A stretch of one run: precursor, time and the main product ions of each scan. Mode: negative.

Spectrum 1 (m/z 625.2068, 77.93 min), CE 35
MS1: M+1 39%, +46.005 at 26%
peak_mz = 487.241; 488.326
Intensity = 100; 20

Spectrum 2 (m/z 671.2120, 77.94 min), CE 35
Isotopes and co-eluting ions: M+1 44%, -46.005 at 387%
peak_mz = 627.536; 654.979; 650.834; 640.063; 624.806; 656.108; 539.721; 391.287; 581.537; 523.172; 507.244; 652.511; 653.440; 343.383; 372.654; 313.165; 625.815; 280.126; 602.979; 413.260; 609.374; 611.372; 506.207; 379.160; 341.281; 475.025; 575.205
Intensity = 100; 96; 89; 69; 67; 62; 55; 54; 52; 48; 46; 45; 43; 42; 39; 28; 27; 27; 27; 24; 22; 22; 20; 20; 15; 10; 9

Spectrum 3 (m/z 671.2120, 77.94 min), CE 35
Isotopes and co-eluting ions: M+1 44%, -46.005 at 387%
peak_mz = 638.231; 341.319; 636.421; 654.247; 343.339; 628.584; 625.267; 655.409; 598.562; 398.114; 616.757; 626.013; 413.264; 645.204; 526.975; 613.595; 522.425; 451.434; 486.078; 576.543; 626.846; 602.814; 311.264
Intensity = 100; 91; 88; 86; 79; 71; 67; 67; 56; 54; 42; 41; 39; 39; 37; 32; 29; 26; 23; 19; 17; 17; 13

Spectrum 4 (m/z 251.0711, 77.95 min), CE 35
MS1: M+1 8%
peak_mz = 207.148; 223.235; 233.158; 222.082; 208.054; 193.009; 224.026; 235.059; 147.143; 202.979; 173.913; 105.065; 118.859; 164.810; 98.975; 125.154; 153.021; 126.145; 183.149; 129.173; 231.180; 97.086; 235.929
Intensity = 100; 76; 72; 65; 59; 41; 30; 27; 19; 19; 18; 17; 14; 13; 12; 12; 12; 11; 6; 6; 6; 5; 5

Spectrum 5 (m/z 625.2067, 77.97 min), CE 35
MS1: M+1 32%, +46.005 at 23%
peak_mz = 487.237; 488.243
Intensity = 100; 20

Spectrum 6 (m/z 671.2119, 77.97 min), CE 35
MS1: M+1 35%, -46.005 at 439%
peak_mz = 653.135; 253.190; 627.453; 625.435; 536.390; 603.202; 599.797; 541.461; 568.632; 311.316; 519.431; 597.115; 642.902; 479.547; 623.324; 611.367; 402.064; 598.374; 405.424; 532.379; 656.304; 593.647; 314.142; 592.170; 517.413; 288.328; 626.386; 549.273
Intensity = 100; 63; 50; 48; 44; 42; 36; 34; 31; 30; 29; 25; 24; 24; 22; 21; 20; 19; 17; 16; 14; 13; 13; 12; 12; 12; 12; 11

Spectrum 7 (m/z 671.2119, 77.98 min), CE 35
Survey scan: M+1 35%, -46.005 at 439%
peak_mz = 653.390; 311.217; 517.272; 625.891; 654.334; 587.662; 612.344; 191.127; 664.018; 636.727; 636.079; 655.118; 628.536; 609.526; 409.446; 645.316; 419.319; 394.386; 341.064; 441.228; 607.225; 271.295; 561.111; 528.383; 642.216; 370.055
Intensity = 100; 85; 68; 64; 56; 45; 40; 40; 38; 38; 36; 27; 22; 20; 19; 18; 17; 15; 13; 13; 13; 12; 11; 11; 5; 5

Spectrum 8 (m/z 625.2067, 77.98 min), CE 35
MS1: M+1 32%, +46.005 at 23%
peak_mz = 488.265; 487.398; 489.283
Intensity = 100; 40; 14

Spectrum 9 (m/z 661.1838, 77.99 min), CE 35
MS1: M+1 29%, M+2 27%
peak_mz = 625.198; 487.254
Intensity = 100; 42

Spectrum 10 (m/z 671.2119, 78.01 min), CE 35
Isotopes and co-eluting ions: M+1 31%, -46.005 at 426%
peak_mz = 593.912; 654.492; 353.314; 311.290; 628.458; 627.183; 514.609; 666.523; 517.568; 447.982; 653.527; 484.150; 612.644; 641.982; 393.224; 644.934
Intensity = 100; 97; 89; 77; 43; 41; 38; 37; 28; 24; 22; 18; 16; 14; 12; 9

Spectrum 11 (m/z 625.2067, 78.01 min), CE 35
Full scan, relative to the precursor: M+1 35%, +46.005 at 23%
peak_mz = 488.285; 487.408; 489.283
Intensity = 100; 39; 7

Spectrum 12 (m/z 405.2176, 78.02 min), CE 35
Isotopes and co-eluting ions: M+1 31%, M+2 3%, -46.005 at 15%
peak_mz = 359.193
Intensity = 100

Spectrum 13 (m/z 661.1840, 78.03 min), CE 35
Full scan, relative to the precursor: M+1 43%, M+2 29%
peak_mz = 625.177; 487.312
Intensity = 100; 55

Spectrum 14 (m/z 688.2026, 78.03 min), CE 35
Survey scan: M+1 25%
peak_mz = 641.848; 670.207; 524.253; 558.299; 327.181; 311.961; 653.351; 552.016; 479.399; 423.314; 625.219; 598.504; 608.850; 539.355; 281.120; 650.325; 652.422; 620.293; 509.299; 665.228; 570.263; 644.541; 419.264; 508.362; 636.323; 516.272; 443.180; 206.999
Intensity = 100; 93; 82; 79; 67; 49; 48; 43; 42; 40; 40; 39; 33; 31; 24; 24; 22; 22; 18; 17; 17; 16; 15; 13; 12; 10; 10; 7

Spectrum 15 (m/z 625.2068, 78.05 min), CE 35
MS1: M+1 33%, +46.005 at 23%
peak_mz = 488.261; 487.277; 489.295
Intensity = 100; 29; 4

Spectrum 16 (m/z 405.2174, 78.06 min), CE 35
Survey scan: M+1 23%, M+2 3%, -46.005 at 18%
peak_mz = 359.211
Intensity = 100

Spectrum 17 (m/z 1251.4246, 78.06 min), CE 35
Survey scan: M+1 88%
peak_mz = 1112.543; 920.338; 1111.936; 1153.105; 1086.002; 919.293; 938.700; 974.388; 936.940; 1131.270; 921.137; 1124.613; 800.812; 757.515; 1218.747; 635.225; 1111.249; 951.697; 592.482; 817.339; 941.311; 1036.306; 799.683; 1087.330; 819.464; 857.594; 663.625; 1101.142
Intensity = 100; 92; 52; 29; 28; 25; 21; 20; 19; 18; 17; 11; 11; 11; 11; 10; 10; 10; 9; 8; 8; 8; 8; 7; 7; 6; 6; 5

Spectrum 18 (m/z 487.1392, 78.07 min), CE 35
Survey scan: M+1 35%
peak_mz = 367.156; 353.144; 472.217; 368.237
Intensity = 100; 32; 11; 4

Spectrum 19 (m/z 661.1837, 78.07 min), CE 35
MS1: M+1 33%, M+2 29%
peak_mz = 625.218; 487.253
Intensity = 100; 61

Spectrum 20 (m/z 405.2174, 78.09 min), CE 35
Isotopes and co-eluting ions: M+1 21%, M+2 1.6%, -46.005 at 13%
peak_mz = 359.292; 358.408
Intensity = 100; 5

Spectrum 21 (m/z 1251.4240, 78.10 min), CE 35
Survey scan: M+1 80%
peak_mz = 1112.524; 920.131; 1130.348; 919.056; 1094.613; 937.382; 1113.556; 592.978; 592.297; 921.069; 800.293; 1218.284; 755.596; 1135.546; 773.150; 626.425; 1070.473; 461.477; 951.317; 1168.682; 529.909; 973.600; 662.476; 1087.064; 974.335; 1181.773; 781.358; 950.556
Intensity = 100; 84; 21; 19; 15; 15; 14; 14; 14; 12; 10; 10; 10; 10; 9; 8; 8; 7; 7; 7; 6; 6; 6; 6; 5; 4; 4; 4

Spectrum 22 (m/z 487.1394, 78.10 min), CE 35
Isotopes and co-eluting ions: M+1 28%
peak_mz = 367.164; 353.165; 472.194
Intensity = 100; 31; 11

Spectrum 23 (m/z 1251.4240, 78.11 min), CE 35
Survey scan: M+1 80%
peak_mz = 1113.260; 919.451; 932.065; 1166.544; 757.067; 1086.153; 637.572; 679.008; 936.885; 920.548; 801.574; 921.617; 1127.608; 1098.679; 756.215; 1070.144
Intensity = 100; 40; 28; 21; 14; 13; 13; 13; 9; 8; 8; 6; 6; 6; 4; 4

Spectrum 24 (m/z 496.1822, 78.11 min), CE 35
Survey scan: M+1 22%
peak_mz = 175.054; 329.348; 373.158; 433.026; 458.108; 372.388; 459.726; 301.102; 457.229; 341.156; 460.335; 477.652; 315.320; 468.770; 317.261; 478.399; 287.267; 453.555; 274.110; 355.201; 393.822; 237.894; 186.925; 205.199; 468.087; 219.028; 432.380
Intensity = 100; 49; 39; 24; 14; 12; 11; 10; 7; 7; 7; 6; 6; 5; 4; 4; 4; 4; 4; 4; 4; 4; 4; 3; 3; 3; 3

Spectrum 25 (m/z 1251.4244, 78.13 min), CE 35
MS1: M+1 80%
peak_mz = 1112.540; 920.448; 1113.426; 1111.891; 1081.210; 1130.380; 413.411; 938.718; 936.161; 471.203; 1102.615; 529.598; 978.535; 991.009; 818.444; 919.517; 592.257; 1057.511; 1086.614; 937.218; 756.192; 1232.625; 921.459; 1098.389; 774.333; 755.102; 719.627; 471.988
Intensity = 100; 56; 33; 33; 28; 28; 25; 24; 23; 22; 20; 20; 19; 19; 18; 18; 17; 17; 17; 16; 15; 15; 15; 13; 13; 13; 10; 9

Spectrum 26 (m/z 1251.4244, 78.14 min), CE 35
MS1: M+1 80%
peak_mz = 938.307; 921.521; 1113.344; 1114.356; 1192.134; 814.195; 773.379; 923.454; 701.456; 950.734; 369.164; 1111.530; 1234.382; 819.951; 1171.559; 1154.210; 1070.512; 476.398; 733.828; 756.391; 918.884; 1127.930
Intensity = 100; 95; 72; 59; 58; 46; 45; 44; 39; 37; 36; 33; 29; 27; 24; 24; 21; 19; 14; 11; 9; 8

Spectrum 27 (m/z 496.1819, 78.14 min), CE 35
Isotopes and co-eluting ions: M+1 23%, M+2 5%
peak_mz = 175.006; 372.932; 329.229; 432.894; 371.323; 457.476; 458.444; 452.439; 479.335; 450.147; 250.924
Intensity = 100; 46; 36; 17; 8; 6; 5; 5; 4; 3; 3

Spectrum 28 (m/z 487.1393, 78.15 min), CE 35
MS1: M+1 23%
peak_mz = 367.133; 353.202; 472.235; 368.200
Intensity = 100; 32; 11; 5

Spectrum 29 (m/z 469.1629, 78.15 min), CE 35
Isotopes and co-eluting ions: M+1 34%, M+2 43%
peak_mz = 174.966; 373.119; 329.299; 433.205; 424.319; 279.132; 228.896; 341.294; 371.252
Intensity = 100; 33; 32; 15; 6; 4; 4; 4; 3

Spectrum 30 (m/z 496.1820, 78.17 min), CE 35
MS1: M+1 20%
peak_mz = 174.974; 372.940; 329.296; 457.327; 432.724; 477.402; 433.352; 341.106; 458.303; 479.173; 371.372; 278.970; 289.209; 323.292; 363.291; 452.066; 459.415; 353.094; 176.146
Intensity = 100; 61; 51; 16; 14; 11; 11; 9; 8; 6; 5; 5; 5; 5; 4; 4; 4; 4; 3

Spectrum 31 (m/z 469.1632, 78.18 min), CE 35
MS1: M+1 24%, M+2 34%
peak_mz = 174.980; 329.202; 373.154; 432.917; 372.343; 450.413
Intensity = 100; 38; 32; 12; 4; 3

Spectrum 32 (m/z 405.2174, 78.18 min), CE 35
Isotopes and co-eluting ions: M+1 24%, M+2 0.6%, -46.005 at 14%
peak_mz = 360.270; 359.226
Intensity = 100; 15

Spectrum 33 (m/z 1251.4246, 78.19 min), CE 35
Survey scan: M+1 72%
peak_mz = 1112.973; 798.592; 1236.544; 928.170; 939.247; 919.619; 1207.516; 1113.643; 1208.771; 970.784; 976.065; 1233.763; 921.511; 701.771; 881.385; 941.027; 1103.641; 663.409; 1086.487; 993.395; 1171.738; 1190.703; 637.736
Intensity = 100; 99; 98; 95; 73; 71; 69; 61; 50; 46; 37; 37; 34; 32; 21; 20; 20; 17; 16; 14; 11; 11; 9

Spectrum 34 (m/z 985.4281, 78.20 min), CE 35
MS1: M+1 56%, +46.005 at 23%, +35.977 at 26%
peak_mz = 541.248; 429.251; 760.250; 797.512; 699.714; 359.248; 821.033; 653.599; 637.332; 811.228; 847.203; 867.359; 726.302; 951.112; 654.454; 517.075; 915.280; 791.615
Intensity = 100; 92; 87; 79; 79; 79; 71; 57; 57; 45; 35; 34; 26; 25; 17; 15; 14; 11

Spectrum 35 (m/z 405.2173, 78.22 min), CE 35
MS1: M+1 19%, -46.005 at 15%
peak_mz = 360.283; 359.394
Intensity = 100; 36

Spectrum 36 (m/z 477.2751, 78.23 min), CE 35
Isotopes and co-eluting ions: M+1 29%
peak_mz = 279.249
Intensity = 100

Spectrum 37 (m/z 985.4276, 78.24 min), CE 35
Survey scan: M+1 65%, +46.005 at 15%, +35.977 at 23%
peak_mz = 806.008; 695.139; 910.692; 967.066; 916.162; 900.205; 821.444; 634.319; 725.880; 809.810; 502.583; 485.272; 356.964; 627.625; 890.124; 957.615; 757.270; 519.314; 639.725; 768.170; 970.554; 952.668; 681.601
Intensity = 100; 74; 50; 48; 44; 25; 19; 19; 18; 18; 17; 16; 16; 15; 13; 13; 11; 9; 8; 8; 8; 7; 5

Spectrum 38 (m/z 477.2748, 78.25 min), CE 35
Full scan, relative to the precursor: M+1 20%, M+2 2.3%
peak_mz = 279.289
Intensity = 100

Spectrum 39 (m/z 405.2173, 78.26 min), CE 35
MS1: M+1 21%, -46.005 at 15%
peak_mz = 360.288; 359.261
Intensity = 100; 39

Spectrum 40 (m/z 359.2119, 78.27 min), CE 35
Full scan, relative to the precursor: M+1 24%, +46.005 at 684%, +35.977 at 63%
peak_mz = 315.301; 341.302; 275.196; 299.278; 287.242; 277.273; 331.266; 234.115; 231.151; 289.352; 313.278
Intensity = 100; 30; 30; 22; 19; 18; 16; 16; 11; 5; 4

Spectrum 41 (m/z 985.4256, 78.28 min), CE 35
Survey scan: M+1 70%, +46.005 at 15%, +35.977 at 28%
peak_mz = 775.498; 938.995; 886.118; 665.235; 935.427; 517.114; 865.405; 594.097; 631.304; 969.831; 675.172; 981.821; 897.040; 967.732; 879.691
Intensity = 100; 87; 82; 51; 36; 35; 35; 34; 30; 27; 22; 22; 21; 18; 8

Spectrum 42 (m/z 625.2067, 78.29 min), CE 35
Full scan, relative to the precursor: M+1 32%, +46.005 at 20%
peak_mz = 487.206; 313.173; 505.132; 433.274
Intensity = 100; 16; 9; 4

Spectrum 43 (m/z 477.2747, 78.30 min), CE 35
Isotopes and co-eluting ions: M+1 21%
peak_mz = 279.271
Intensity = 100

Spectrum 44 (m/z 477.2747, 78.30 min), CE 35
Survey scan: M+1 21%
peak_mz = 279.288; 280.298
Intensity = 100; 9

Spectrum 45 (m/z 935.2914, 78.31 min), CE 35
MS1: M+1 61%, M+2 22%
peak_mz = 771.237; 815.265; 787.307; 579.349; 623.271; 743.227; 459.231; 677.292; 797.309; 651.226; 607.313; 415.335; 487.222; 443.226; 503.195; 891.414
Intensity = 100; 76; 72; 37; 36; 17; 16; 16; 12; 12; 11; 6; 5; 4; 3; 3

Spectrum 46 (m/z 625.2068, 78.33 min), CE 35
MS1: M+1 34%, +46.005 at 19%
peak_mz = 487.226; 313.160; 505.101; 433.250
Intensity = 100; 18; 10; 3

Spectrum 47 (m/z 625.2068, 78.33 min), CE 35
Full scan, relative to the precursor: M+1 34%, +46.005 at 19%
peak_mz = 487.284; 313.146; 505.032; 488.279; 433.225; 314.252; 506.163; 461.191
Intensity = 100; 41; 23; 16; 9; 6; 4; 3

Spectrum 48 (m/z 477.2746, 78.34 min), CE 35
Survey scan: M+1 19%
peak_mz = 279.297; 280.297
Intensity = 100; 13

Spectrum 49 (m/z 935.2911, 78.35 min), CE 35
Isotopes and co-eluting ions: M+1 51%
peak_mz = 771.277; 815.170; 787.307; 579.362; 623.316; 743.293; 459.241; 651.246; 677.383; 607.276; 797.374; 487.161; 415.290; 503.171
Intensity = 100; 74; 68; 34; 32; 18; 16; 14; 12; 10; 9; 6; 6; 3

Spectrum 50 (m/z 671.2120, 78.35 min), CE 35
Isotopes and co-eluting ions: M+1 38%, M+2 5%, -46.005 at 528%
peak_mz = 652.945; 625.490; 263.311; 412.216; 654.027; 311.313; 303.226; 533.400; 599.406; 325.283; 534.830; 545.275; 627.306; 477.444; 541.533; 341.205; 575.466; 313.236; 433.490; 253.913; 551.306; 312.329; 536.573
Intensity = 100; 64; 55; 51; 45; 34; 32; 31; 31; 29; 29; 28; 25; 25; 23; 21; 21; 20; 20; 18; 16; 11; 5

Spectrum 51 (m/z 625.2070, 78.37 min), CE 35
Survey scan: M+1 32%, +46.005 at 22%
peak_mz = 487.248; 313.141; 505.106; 433.210; 461.134
Intensity = 100; 30; 15; 8; 4

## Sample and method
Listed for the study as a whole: Petroselinum crispum, blank sample
MS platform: LTQ-FT (Thermo Fisher Scientific)
This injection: cultivar: Paramount; treatment: cultivation shelf grown, 15N labeled; organism: Petroselinum crispum; tissue: root
Project: LC-MS analysis of parsley
